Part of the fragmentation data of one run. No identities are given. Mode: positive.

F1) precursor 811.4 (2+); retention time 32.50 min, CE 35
strong (>30%): 680.1 736.4 737.2 788.3
medium (5-30%): 666.2 681.1 723.1 1164.6 1165.6 1221.7

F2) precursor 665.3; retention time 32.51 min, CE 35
strong (>30%): 437.4 455.2 472.5 473.2
medium (5-30%): 292.7 293.4 419.2 436.2 454.3 629.3

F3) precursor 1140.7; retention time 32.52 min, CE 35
strong (>30%): 1081.6 1082.7 1121.8
medium (5-30%): 1010.7 1083.7 1122.8 1123.8
weak (<5%): 1011.6 1053.7

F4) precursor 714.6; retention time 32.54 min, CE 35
strong (>30%): 696.4
medium (5-30%): 534.4
weak (<5%): 516.6

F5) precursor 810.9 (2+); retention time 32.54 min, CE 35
strong (>30%): 680.2 736.7
medium (5-30%): 666.1 681.0 722.4 737.6 788.2 1164.7 1165.7 1221.7

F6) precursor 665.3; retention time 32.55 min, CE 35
strong (>30%): 293.3 437.4 454.4 455.3 473.0
medium (5-30%): 283.4 419.4 453.2 629.1 647.1

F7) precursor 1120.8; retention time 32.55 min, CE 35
strong (>30%): 666.4 1044.5 1101.5 1102.7
medium (5-30%): 647.5 665.4 667.5 892.7 1083.7 1084.8

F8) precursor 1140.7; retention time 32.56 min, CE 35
strong (>30%): 1081.7 1082.7 1121.7
medium (5-30%): 1083.7 1122.7 1123.8
weak (<5%): 1010.7 1053.7 1084.8 1125.0

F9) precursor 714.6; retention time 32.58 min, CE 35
strong (>30%): 696.4
medium (5-30%): 534.4

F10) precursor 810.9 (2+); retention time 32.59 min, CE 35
strong (>30%): 680.1 736.4 737.2
medium (5-30%): 666.1 681.1 722.7 787.9 1164.6 1165.6 1221.6

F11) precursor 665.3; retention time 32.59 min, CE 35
strong (>30%): 293.3 437.4 455.4 473.3
medium (5-30%): 283.3 453.4 454.5 472.5 629.3 647.3

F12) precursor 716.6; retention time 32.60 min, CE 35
strong (>30%): 696.4 697.4
medium (5-30%): 534.4 535.4 698.5
weak (<5%): 552.0

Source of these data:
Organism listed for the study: Solanum melongena
MS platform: LTQ-FT (Thermo Fisher Scientific)
This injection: cultivar: Senryounigou; organism: Solanum melongena; tissue: fruit
Title: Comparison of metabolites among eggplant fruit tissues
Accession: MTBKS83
